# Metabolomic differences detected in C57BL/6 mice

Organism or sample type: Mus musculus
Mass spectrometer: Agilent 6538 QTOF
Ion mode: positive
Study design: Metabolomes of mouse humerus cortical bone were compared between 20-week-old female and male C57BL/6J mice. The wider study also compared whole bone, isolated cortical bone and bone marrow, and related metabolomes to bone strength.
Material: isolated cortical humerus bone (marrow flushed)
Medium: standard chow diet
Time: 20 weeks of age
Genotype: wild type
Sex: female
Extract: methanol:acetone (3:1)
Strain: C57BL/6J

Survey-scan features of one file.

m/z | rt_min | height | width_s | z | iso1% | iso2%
967.256 | 5.91 | 1.8e3 | 7 | - | - | -
668.997 | 5.91 | 1.7e3 | 14 | - | - | -
882.585 | 5.91 | 1.6e3 | 10 | - | - | -
876.540 | 5.91 | 1.5e3 | 10 | - | - | -
877.540 | 5.91 | 1.4e3 | 7 | - | - | -
696.016 | 5.91 | 1.4e3 | 7 | - | - | -
489.113 | 5.93 | 6.9e3 | 16 | - | - | -
511.098 | 5.93 | 5.2e3 | 18 | 1 | 27 | -
923.294 | 5.93 | 3.8e3 | 11 | 1 | 32 | -
580.097 | 5.93 | 3.0e3 | 16 | - | - | -
565.035 | 5.93 | 2.7e3 | 11 | - | - | -
739.523 | 5.93 | 1.6e3 | 7 | - | - | -
592.086 | 5.93 | 1.5e3 | 14 | - | - | -
682.948 | 5.93 | 1.5e3 | 11 | - | - | -
908.520 | 5.93 | 1.4e3 | 15 | - | - | -
254.039 | 5.93 | 1.4e3 | 16 | - | - | -
587.112 | 5.93 | 1.2e3 | 14 | - | - | -
166.128 | 5.96 | 7.1e3 | 45 | - | - | -
507.081 | 5.96 | 3.0e3 | 11 | - | - | -
901.310 | 5.96 | 3.0e3 | 12 | 1 | 42 | -
589.305 | 5.96 | 2.0e3 | 8 | - | - | -
387.188 | 5.96 | 1.8e3 | 12 | - | - | -
638.059 | 5.96 | 1.7e3 | 12 | - | - | -
567.029 | 5.96 | 1.7e3 | 11 | - | - | -
615.078 | 5.96 | 1.6e3 | 10 | - | - | -
990.476 | 5.96 | 1.6e3 | 18 | - | - | -
593.094 | 5.96 | 1.3e3 | 12 | - | - | -
991.467 | 5.96 | 1.2e3 | 12 | - | - | -
929.502 | 5.96 | 1.2e3 | 7 | - | - | -
852.539 | 5.98 | 7.7e3 | 8 | 1 | 59 | -
914.530 | 5.98 | 6.5e3 | 8 | 1 | 64 | 51
385.165 | 5.98 | 4.4e3 | 10 | - | - | -
860.601 | 5.98 | 3.8e3 | 8 | - | - | -
548.101 | 5.98 | 3.6e3 | 18 | - | - | -
972.485 | 5.98 | 3.5e3 | 8 | 1 | 62 | 55
872.545 | 5.98 | 3.3e3 | 12 | 1 | 60 | -
574.240 | 5.98 | 3.2e3 | 16 | - | - | -
246.529 | 5.98 | 2.4e3 | 12 | - | - | -
862.619 | 5.98 | 2.4e3 | 11 | - | - | -
941.551 | 5.98 | 2.3e3 | 5 | 1 | 53 | -
971.484 | 5.98 | 2.0e3 | 12 | - | - | -
1030.440 | 5.98 | 1.6e3 | 7 | - | - | -
1090.405 | 5.98 | 1.3e3 | 5 | - | - | -
890.527 | 6.00 | 7.5e3 | 10 | 1 | 58 | 52
844.517 | 6.00 | 6.4e3 | 8 | 1 | 51 | -
913.520 | 6.00 | 5.0e3 | 8 | - | - | -
431.746 | 6.00 | 4.2e3 | 5 | 2 | 62 | -
848.539 | 6.00 | 4.2e3 | 14 | 1 | 71 | -
944.457 | 6.00 | 3.4e3 | 12 | 1 | 69 | 96
917.545 | 6.00 | 3.2e3 | 10 | 1 | 74 | -
846.526 | 6.00 | 2.8e3 | 10 | - | - | -
907.509 | 6.00 | 2.3e3 | 5 | - | - | -
960.430 | 6.00 | 2.3e3 | 18 | - | - | -
864.635 | 6.00 | 2.2e3 | 8 | - | - | -
975.501 | 6.00 | 2.2e3 | 8 | - | - | -
1008.447 | 6.00 | 1.8e3 | 5 | - | - | -
951.493 | 6.00 | 1.8e3 | 7 | - | - | -
1280.706 | 6.00 | 1.3e3 | 8 | - | - | -
1282.725 | 6.00 | 1.2e3 | 10 | - | - | -
816.573 | 6.02 | 5.5e3 | 8 | - | - | -
361.163 | 6.02 | 4.7e3 | 7 | - | - | -
948.489 | 6.02 | 4.1e3 | 8 | 1 | 75 | -
822.626 | 6.02 | 3.8e3 | 7 | - | - | -
947.481 | 6.02 | 3.8e3 | 11 | - | - | -
1256.712 | 6.02 | 3.5e3 | 5 | - | - | -
217.103 | 6.02 | 3.4e3 | 41 | - | - | -
433.758 | 6.02 | 2.9e3 | 7 | - | - | -
904.479 | 6.02 | 2.7e3 | 12 | 1 | 87 | -
900.461 | 6.02 | 2.5e3 | 5 | - | - | -
432.751 | 6.02 | 2.4e3 | 5 | - | - | -
1002.415 | 6.02 | 2.4e3 | 7 | - | - | -
896.526 | 6.02 | 2.3e3 | 7 | - | - | -
1258.722 | 6.02 | 2.1e3 | 8 | - | - | -
903.483 | 6.02 | 2.0e3 | 5 | - | - | -
1005.427 | 6.02 | 2.0e3 | 7 | - | - | -
866.651 | 6.02 | 1.9e3 | 8 | - | - | -
1254.694 | 6.02 | 1.9e3 | 10 | - | - | -
1260.740 | 6.02 | 1.8e3 | 7 | - | - | -
1007.445 | 6.02 | 1.8e3 | 7 | - | - | -
371.145 | 6.02 | 1.3e3 | 8 | - | - | -
864.508 | 6.05 | 5.6e3 | 10 | - | - | -
920.460 | 6.05 | 3.2e3 | 8 | 1 | 56 | 94
1232.713 | 6.05 | 2.9e3 | 10 | 1 | 75 | -
852.670 | 6.05 | 2.6e3 | 7 | - | - | -
980.417 | 6.05 | 2.5e3 | 4 | - | - | -
844.666 | 6.05 | 2.2e3 | 5 | - | - | -
1004.604 | 6.05 | 2.1e3 | 7 | - | - | -
962.444 | 6.05 | 1.7e3 | 18 | - | - | -
778.526 | 6.07 | 6.8e3 | 10 | 1 | 53 | -
1009.562 | 6.07 | 5.3e3 | 8 | 1 | 55 | -
527.815 | 6.07 | 5.2e3 | 7 | 2 | 47 | -
524.767 | 6.07 | 5.2e3 | 7 | - | - | -
802.531 | 6.07 | 4.2e3 | 7 | - | - | -
924.489 | 6.07 | 3.2e3 | 11 | - | - | -
893.545 | 6.07 | 3.0e3 | 11 | 1 | 74 | -
908.492 | 6.07 | 1.8e3 | 12 | - | - | -
502.323 | 6.07 | 1.8e3 | 8 | - | - | -
866.527 | 6.09 | 7.1e3 | 11 | - | - | -
925.489 | 6.09 | 4.5e3 | 11 | 1 | 71 | -
878.489 | 6.09 | 3.3e3 | 12 | 1 | 61 | -
956.417 | 6.09 | 3.0e3 | 11 | - | - | -
1236.748 | 6.09 | 1.9e3 | 5 | - | - | -
984.459 | 6.09 | 1.7e3 | 12 | - | - | -
940.458 | 6.09 | 1.5e3 | 14 | - | - | -
545.759 | 6.09 | 1.3e3 | 5 | - | - | -
504.336 | 6.12 | 7.9e3 | 8 | - | - | -
337.161 | 6.12 | 6.8e3 | 7 | - | - | -
800.641 | 6.12 | 6.6e3 | 10 | - | - | -
339.176 | 6.12 | 6.4e3 | 8 | - | - | -
407.744 | 6.12 | 6.0e3 | 7 | 2 | 45 | -
782.053 | 6.12 | 5.8e3 | 7 | - | - | -
898.471 | 6.12 | 5.5e3 | 7 | - | - | -
852.473 | 6.12 | 5.2e3 | 8 | 1 | 58 | -
865.515 | 6.12 | 4.6e3 | 8 | - | - | -
408.749 | 6.12 | 3.7e3 | 8 | - | - | -
1210.724 | 6.12 | 3.6e3 | 5 | - | - | -
850.542 | 6.12 | 3.5e3 | 14 | 1 | 53 | -
958.437 | 6.12 | 2.8e3 | 11 | - | - | -
882.493 | 6.12 | 2.7e3 | 14 | 1 | 85 | -
1163.340 | 6.12 | 2.3e3 | 12 | - | - | -
984.437 | 6.12 | 1.8e3 | 11 | 1 | 93 | -
914.442 | 6.12 | 1.8e3 | 8 | - | - | -
970.384 | 6.12 | 1.7e3 | 5 | - | - | -
1016.390 | 6.12 | 1.7e3 | 14 | - | - | -
972.395 | 6.12 | 1.5e3 | 14 | - | - | -
1182.320 | 6.12 | 1.5e3 | 8 | - | - | -
900.480 | 6.14 | 5.7e3 | 10 | 1 | 70 | -
856.486 | 6.14 | 3.9e3 | 7 | 1 | 70 | 72
217.097 | 6.14 | 3.2e3 | 11 | - | - | -
896.459 | 6.14 | 3.1e3 | 8 | - | - | -
912.433 | 6.14 | 2.9e3 | 11 | - | - | -
161.101 | 6.14 | 2.0e3 | 26 | - | - | -
1159.320 | 6.14 | 1.8e3 | 12 | 1 | 110 | -
1015.387 | 6.14 | 1.6e3 | 11 | - | - | -
899.475 | 6.16 | 5.3e3 | 12 | - | - | -
770.049 | 6.16 | 4.6e3 | 7 | 1 | 63 | -
1136.830 | 6.16 | 4.5e3 | 5 | 2 | 70 | -
1494.125 | 6.16 | 3.9e3 | 5 | - | - | -
740.545 | 6.16 | 3.6e3 | 11 | 1 | 49 | -
1135.317 | 6.16 | 3.4e3 | 5 | 2 | 101 | -
1492.110 | 6.16 | 3.3e3 | 5 | - | - | -
315.156 | 6.16 | 3.3e3 | 12 | - | - | -
1149.833 | 6.16 | 3.2e3 | 5 | - | - | -
855.474 | 6.16 | 2.5e3 | 7 | - | - | -
611.314 | 6.16 | 2.2e3 | 7 | - | - | -
957.433 | 6.16 | 2.0e3 | 11 | - | - | -
943.474 | 6.16 | 1.7e3 | 41 | - | - | -
120.078 | 6.16 | 1.7e3 | 45 | - | - | -
872.455 | 6.18 | 8.1e3 | 11 | 1 | 55 | 59
313.165 | 6.18 | 7.2e3 | 12 | - | - | -
1468.115 | 6.18 | 5.9e3 | 5 | - | - | -
394.745 | 6.18 | 5.6e3 | 7 | - | - | -
397.209 | 6.18 | 4.6e3 | 10 | - | - | -
875.482 | 6.18 | 3.9e3 | 7 | - | - | -
830.475 | 6.18 | 3.7e3 | 5 | - | - | -
930.417 | 6.18 | 3.2e3 | 8 | - | - | -
888.429 | 6.18 | 3.0e3 | 5 | - | - | -
932.417 | 6.18 | 2.8e3 | 7 | - | - | -
386.757 | 6.18 | 2.5e3 | 5 | - | - | -
1117.329 | 6.18 | 2.3e3 | 15 | - | - | -
1122.320 | 6.18 | 2.2e3 | 5 | - | - | -
239.234 | 6.18 | 1.9e3 | 10 | - | - | -
311.162 | 6.18 | 1.9e3 | 8 | - | - | -
1017.393 | 6.18 | 1.8e3 | 12 | - | - | -
716.543 | 6.18 | 1.7e3 | 12 | - | - | -
916.444 | 6.18 | 1.4e3 | 8 | - | - | -
971.387 | 6.18 | 1.3e3 | 8 | - | - | -
395.741 | 6.21 | 7.8e3 | 10 | 2 | 59 | -
313.159 | 6.21 | 6.3e3 | 12 | - | - | -
824.532 | 6.21 | 5.7e3 | 8 | 1 | 68 | -
354.191 | 6.21 | 4.9e3 | 11 | - | - | -
396.744 | 6.21 | 4.2e3 | 11 | - | - | -
756.033 | 6.21 | 3.3e3 | 5 | - | - | -
802.522 | 6.21 | 2.9e3 | 5 | - | - | -
356.184 | 6.21 | 2.4e3 | 5 | - | - | -
415.257 | 6.21 | 2.2e3 | 5 | - | - | -
942.370 | 6.21 | 2.2e3 | 7 | - | - | -
990.373 | 6.21 | 2.0e3 | 8 | - | - | -
959.433 | 6.21 | 1.9e3 | 11 | - | - | -
943.460 | 6.21 | 1.8e3 | 10 | - | - | -
885.511 | 6.21 | 1.8e3 | 10 | - | - | -
305.148 | 6.21 | 1.8e3 | 8 | - | - | -
156.135 | 6.21 | 1.6e3 | 19 | - | - | -
918.440 | 6.21 | 1.3e3 | 8 | - | - | -
388.756 | 6.23 | 5.6e3 | 7 | - | - | -
714.534 | 6.23 | 5.6e3 | 7 | - | - | -
464.345 | 6.23 | 4.9e3 | 11 | - | - | -
256.127 | 6.23 | 4.3e3 | 5 | - | - | -
450.289 | 6.23 | 3.6e3 | 10 | - | - | -
911.541 | 6.25 | 1.5e3 | 15 | - | - | -
933.535 | 6.25 | 1.2e3 | 14 | - | - | -
567.269 | 6.27 | 3.4e3 | 5 | - | - | -
549.828 | 6.27 | 3.1e3 | 8 | 2 | 79 | -
527.304 | 6.27 | 2.5e3 | 10 | - | - | -
1053.592 | 6.27 | 1.8e3 | 7 | - | - | -
535.811 | 6.30 | 7.9e3 | 8 | 2 | 40 | -
881.604 | 6.30 | 3.5e3 | 8 | 1 | 65 | 52
903.582 | 6.30 | 1.9e3 | 8 | - | - | -
175.118 | 6.30 | 1.7e3 | 15 | - | - | -
461.270 | 6.30 | 1.3e3 | 15 | - | - | -
372.735 | 6.30 | 1.3e3 | 15 | - | - | -
791.554 | 6.30 | 1.3e3 | 15 | - | - | -
875.558 | 6.32 | 5.7e3 | 7 | 1 | 54 | 38
196.860 | 6.32 | 2.2e3 | 16 | - | - | -
101.114 | 6.32 | 1.9e3 | 72 | - | - | -
165.922 | 6.32 | 1.8e3 | 16 | - | - | -
281.839 | 6.32 | 1.7e3 | 19 | - | - | -
879.586 | 6.32 | 1.7e3 | 14 | - | - | -
389.250 | 6.32 | 1.6e3 | 15 | - | - | -
133.072 | 6.32 | 1.3e3 | 18 | - | - | -
428.292 | 6.34 | 7.4e3 | 7 | - | - | -
120.907 | 6.34 | 6.6e3 | 82 | - | - | -
420.297 | 6.34 | 4.0e3 | 7 | - | - | -
839.590 | 6.34 | 3.0e3 | 7 | - | - | -
851.554 | 6.34 | 2.4e3 | 10 | 1 | 73 | -
180.899 | 6.34 | 2.1e3 | 12 | - | - | -
113.105 | 6.34 | 1.7e3 | 19 | - | - | -
628.528 | 6.34 | 1.5e3 | 19 | - | - | -
829.543 | 6.34 | 1.3e3 | 8 | - | - | -
153.120 | 6.34 | 1.2e3 | 15 | - | - | -
220.064 | 6.34 | 1.2e3 | 14 | - | - | -
217.103 | 6.37 | 3.3e3 | 7 | - | - | -
254.821 | 6.37 | 2.7e3 | 18 | - | - | -
526.306 | 6.37 | 2.2e3 | 25 | - | - | -
931.516 | 6.37 | 1.6e3 | 16 | - | - | -
112.895 | 6.37 | 1.6e3 | 16 | - | - | -
215.859 | 6.37 | 1.4e3 | 10 | - | - | -
159.073 | 6.37 | 1.3e3 | 18 | - | - | -
109.081 | 6.37 | 1.3e3 | 11 | - | - | -
164.925 | 6.39 | 8.0e3 | 22 | - | - | -
116.102 | 6.39 | 2.4e3 | 23 | - | - | -
142.945 | 6.39 | 2.3e3 | 48 | - | - | -
258.817 | 6.39 | 2.1e3 | 15 | - | - | -
283.833 | 6.39 | 1.9e3 | 16 | - | - | -
198.860 | 6.39 | 1.7e3 | 16 | - | - | -
633.333 | 6.39 | 1.6e3 | 8 | - | - | -
127.971 | 6.39 | 1.5e3 | 22 | - | - | -
205.063 | 6.39 | 1.3e3 | 18 | - | - | -
256.818 | 6.41 | 3.8e3 | 19 | - | - | -
226.158 | 6.41 | 2.7e3 | 20 | - | - | -
141.933 | 6.41 | 2.6e3 | 63 | - | - | -
825.541 | 6.41 | 1.8e3 | 8 | - | - | -
240.235 | 6.41 | 1.6e3 | 26 | - | - | -
589.677 | 6.41 | 1.5e3 | 5 | - | - | -
1221.974 | 6.41 | 1.4e3 | 23 | - | - | -
151.121 | 6.43 | 1.8e3 | 10 | - | - | -
408.292 | 6.43 | 1.8e3 | 5 | - | - | -
116.106 | 6.46 | 2.6e3 | 33 | - | - | -
316.776 | 6.46 | 1.7e3 | 16 | - | - | -
135.098 | 6.46 | 1.2e3 | 11 | - | - | -
650.435 | 6.48 | 3.6e3 | 7 | - | - | -
371.145 | 6.48 | 3.6e3 | 10 | - | - | -
557.825 | 6.50 | 7.6e3 | 8 | 2 | 65 | -
568.289 | 6.50 | 6.5e3 | 8 | 2 | 51 | -
589.280 | 6.50 | 2.2e3 | 7 | - | - | -
572.342 | 6.50 | 1.8e3 | 7 | - | - | -
186.100 | 6.52 | 2.6e3 | 12 | - | - | -
195.924 | 6.52 | 2.1e3 | 16 | - | - | -
885.605 | 6.52 | 1.7e3 | 8 | - | - | -
143.958 | 6.52 | 1.3e3 | 10 | - | - | -
213.144 | 6.52 | 1.2e3 | 15 | - | - | -
456.822 | 6.55 | 4.9e3 | 8 | 2 | 59 | -
614.612 | 6.55 | 2.7e3 | 8 | - | - | -
861.670 | 6.55 | 1.7e3 | 5 | - | - | -
799.657 | 6.57 | 7.8e3 | 8 | 1 | 47 | -
418.324 | 6.57 | 6.8e3 | 8 | - | - | -
893.610 | 6.57 | 6.3e3 | 8 | 1 | 82 | -
895.625 | 6.57 | 5.8e3 | 8 | 1 | 52 | 32
905.576 | 6.57 | 5.4e3 | 8 | 1 | 62 | 71
397.326 | 6.57 | 5.1e3 | 7 | - | - | -
113.935 | 6.57 | 4.4e3 | 12 | - | - | -
920.633 | 6.57 | 4.1e3 | 7 | 1 | 78 | -
427.299 | 6.57 | 3.7e3 | 11 | - | - | -
842.135 | 6.57 | 3.4e3 | 7 | 2 | 124 | -
953.580 | 6.57 | 3.3e3 | 7 | 1 | 60 | -
715.566 | 6.57 | 3.2e3 | 10 | - | - | -
853.645 | 6.57 | 3.0e3 | 11 | 1 | 59 | -
687.537 | 6.57 | 2.9e3 | 7 | - | - | -
841.136 | 6.57 | 2.7e3 | 5 | - | - | -
952.577 | 6.57 | 2.7e3 | 8 | - | - | -
955.603 | 6.57 | 2.6e3 | 10 | 1 | 53 | -
965.530 | 6.57 | 2.6e3 | 8 | 1 | 71 | -
425.798 | 6.57 | 2.6e3 | 4 | - | - | -
963.526 | 6.57 | 2.5e3 | 7 | - | - | -
365.293 | 6.57 | 2.4e3 | 10 | - | - | -
913.595 | 6.57 | 2.3e3 | 10 | 1 | 59 | 89
673.520 | 6.57 | 2.1e3 | 7 | - | - | -
967.542 | 6.57 | 2.0e3 | 15 | 1 | 69 | 74
141.134 | 6.57 | 1.9e3 | 7 | - | - | -
978.593 | 6.57 | 1.9e3 | 10 | 1 | 92 | 96
355.279 | 6.57 | 1.9e3 | 8 | - | - | -
1011.532 | 6.57 | 1.8e3 | 10 | - | - | -
917.607 | 6.57 | 1.7e3 | 10 | - | - | -
1038.554 | 6.57 | 1.4e3 | 5 | - | - | -
1021.486 | 6.57 | 1.4e3 | 8 | - | - | -
994.563 | 6.57 | 1.4e3 | 10 | - | - | -
823.654 | 6.59 | 7.0e3 | 10 | 1 | 68 | -
865.647 | 6.59 | 6.1e3 | 7 | 1 | 62 | -
392.337 | 6.59 | 5.7e3 | 10 | - | - | -
851.630 | 6.59 | 5.0e3 | 8 | 1 | 57 | -
807.623 | 6.59 | 4.9e3 | 8 | 1 | 56 | -
903.567 | 6.59 | 4.7e3 | 10 | 1 | 55 | -
217.097 | 6.59 | 4.6e3 | 15 | - | - | -
891.595 | 6.59 | 4.2e3 | 8 | - | - | -
406.334 | 6.59 | 3.7e3 | 7 | - | - | -
419.328 | 6.59 | 3.2e3 | 12 | 2 | 52 | -
879.558 | 6.59 | 3.1e3 | 11 | 1 | 45 | -
417.315 | 6.59 | 2.9e3 | 8 | 2 | 81 | -
909.581 | 6.59 | 2.9e3 | 8 | - | - | -
821.639 | 6.59 | 2.8e3 | 5 | - | - | -
868.600 | 6.59 | 2.6e3 | 5 | - | - | -
951.575 | 6.59 | 2.6e3 | 8 | - | - | -
869.601 | 6.59 | 2.5e3 | 8 | - | - | -
826.621 | 6.59 | 2.4e3 | 5 | - | - | -
918.618 | 6.59 | 2.4e3 | 7 | 1 | 74 | -
836.157 | 6.59 | 2.0e3 | 5 | - | - | -
911.584 | 6.59 | 1.9e3 | 7 | 1 | 67 | -
1023.491 | 6.59 | 1.8e3 | 11 | - | - | -
925.554 | 6.59 | 1.7e3 | 7 | - | - | -
992.551 | 6.59 | 1.6e3 | 8 | - | - | -
888.632 | 6.59 | 1.4e3 | 5 | - | - | -
240.241 | 6.59 | 1.3e3 | 11 | - | - | -
230.092 | 6.59 | 1.2e3 | 12 | - | - | -
902.560 | 6.59 | 1.2e3 | 7 | - | - | -
773.643 | 6.61 | 6.9e3 | 10 | - | - | -
442.808 | 6.61 | 6.1e3 | 10 | 2 | 60 | -
424.292 | 6.61 | 3.9e3 | 7 | - | - | -
412.286 | 6.61 | 3.9e3 | 8 | - | - | -
428.299 | 6.61 | 3.6e3 | 10 | - | - | -
104.954 | 6.61 | 3.0e3 | 48 | - | - | -
849.618 | 6.61 | 3.0e3 | 8 | - | - | -
441.806 | 6.61 | 2.8e3 | 10 | - | - | -
863.624 | 6.61 | 2.1e3 | 5 | - | - | -
151.126 | 6.61 | 1.5e3 | 19 | - | - | -
757.612 | 6.64 | 5.3e3 | 7 | - | - | -
467.355 | 6.64 | 4.8e3 | 7 | - | - | -
353.295 | 6.64 | 3.8e3 | 5 | - | - | -
408.777 | 6.64 | 3.7e3 | 7 | - | - | -
421.796 | 6.64 | 3.6e3 | 8 | - | - | -
407.779 | 6.64 | 2.5e3 | 7 | - | - | -
795.620 | 6.64 | 2.5e3 | 5 | - | - | -
878.560 | 6.64 | 1.3e3 | 7 | - | - | -
414.775 | 6.66 | 5.8e3 | 5 | 1 | 42 | -
454.839 | 6.66 | 5.3e3 | 5 | - | - | -
751.564 | 6.66 | 2.7e3 | 5 | - | - | -
123.962 | 6.66 | 2.3e3 | 11 | - | - | -
215.119 | 6.66 | 1.6e3 | 30 | - | - | -
779.594 | 6.66 | 1.5e3 | 5 | - | - | -
382.249 | 6.68 | 4.9e3 | 11 | - | - | -
906.669 | 6.68 | 4.7e3 | 7 | - | - | -
395.256 | 6.68 | 4.1e3 | 10 | 2 | 63 | -
928.656 | 6.68 | 3.7e3 | 7 | - | - | -
788.085 | 6.68 | 2.4e3 | 8 | - | - | -
377.788 | 6.68 | 2.0e3 | 10 | - | - | -
787.089 | 6.68 | 1.7e3 | 10 | - | - | -
447.327 | 6.71 | 7.8e3 | 8 | 1 | 26 | -
733.031 | 6.71 | 6.4e3 | 8 | - | - | -
726.052 | 6.71 | 6.2e3 | 7 | - | - | -
785.509 | 6.71 | 5.9e3 | 5 | - | - | -
354.263 | 6.71 | 5.3e3 | 10 | 2 | 58 | -
715.055 | 6.71 | 5.0e3 | 4 | - | - | -
723.533 | 6.71 | 5.0e3 | 7 | 1 | 55 | -
384.782 | 6.71 | 4.1e3 | 7 | - | - | -
853.422 | 6.71 | 3.9e3 | 5 | 1 | 42 | 57
239.234 | 6.71 | 3.6e3 | 10 | - | - | -
868.484 | 6.71 | 3.6e3 | 7 | 1 | 54 | -
465.342 | 6.71 | 3.4e3 | 14 | - | - | -
841.465 | 6.71 | 3.2e3 | 5 | 1 | 51 | 94
844.491 | 6.71 | 3.2e3 | 10 | - | - | -
256.261 | 6.71 | 3.1e3 | 5 | - | - | -
430.302 | 6.71 | 3.0e3 | 15 | - | - | -
373.239 | 6.71 | 2.8e3 | 5 | - | - | -
861.523 | 6.71 | 2.8e3 | 8 | - | - | -
378.748 | 6.71 | 2.7e3 | 10 | - | - | -
822.486 | 6.71 | 2.6e3 | 7 | - | - | -
825.481 | 6.71 | 2.6e3 | 7 | - | - | -
901.423 | 6.71 | 2.0e3 | 7 | - | - | -
926.435 | 6.71 | 1.9e3 | 5 | - | - | -
176.141 | 6.71 | 1.8e3 | 34 | - | - | -
611.297 | 6.71 | 1.4e3 | 7 | - | - | -
401.762 | 6.73 | 7.5e3 | 8 | - | - | -
747.594 | 6.73 | 5.9e3 | 5 | - | - | -
805.490 | 6.73 | 5.8e3 | 8 | - | - | -
590.302 | 6.73 | 5.6e3 | 7 | - | - | -
711.534 | 6.73 | 5.0e3 | 5 | - | - | -
803.487 | 6.73 | 4.7e3 | 8 | 1 | 52 | -
845.502 | 6.73 | 3.8e3 | 8 | 1 | 47 | -
771.546 | 6.73 | 3.0e3 | 7 | - | - | -
452.831 | 6.73 | 2.9e3 | 8 | 2 | 64 | -
913.380 | 6.73 | 2.7e3 | 7 | - | - | -
256.255 | 6.73 | 2.3e3 | 10 | - | - | -
904.654 | 6.73 | 1.9e3 | 10 | - | - | -
161.106 | 6.73 | 1.8e3 | 33 | - | - | -
911.374 | 6.73 | 1.7e3 | 5 | - | - | -
928.443 | 6.73 | 1.6e3 | 7 | - | - | -
880.441 | 6.73 | 1.3e3 | 7 | - | - | -
675.534 | 6.75 | 5.2e3 | 10 | 1 | 40 | -
278.074 | 6.75 | 4.0e3 | 22 | - | - | -
276.100 | 6.75 | 3.6e3 | 12 | - | - | -
594.365 | 6.75 | 2.6e3 | 10 | - | - | -
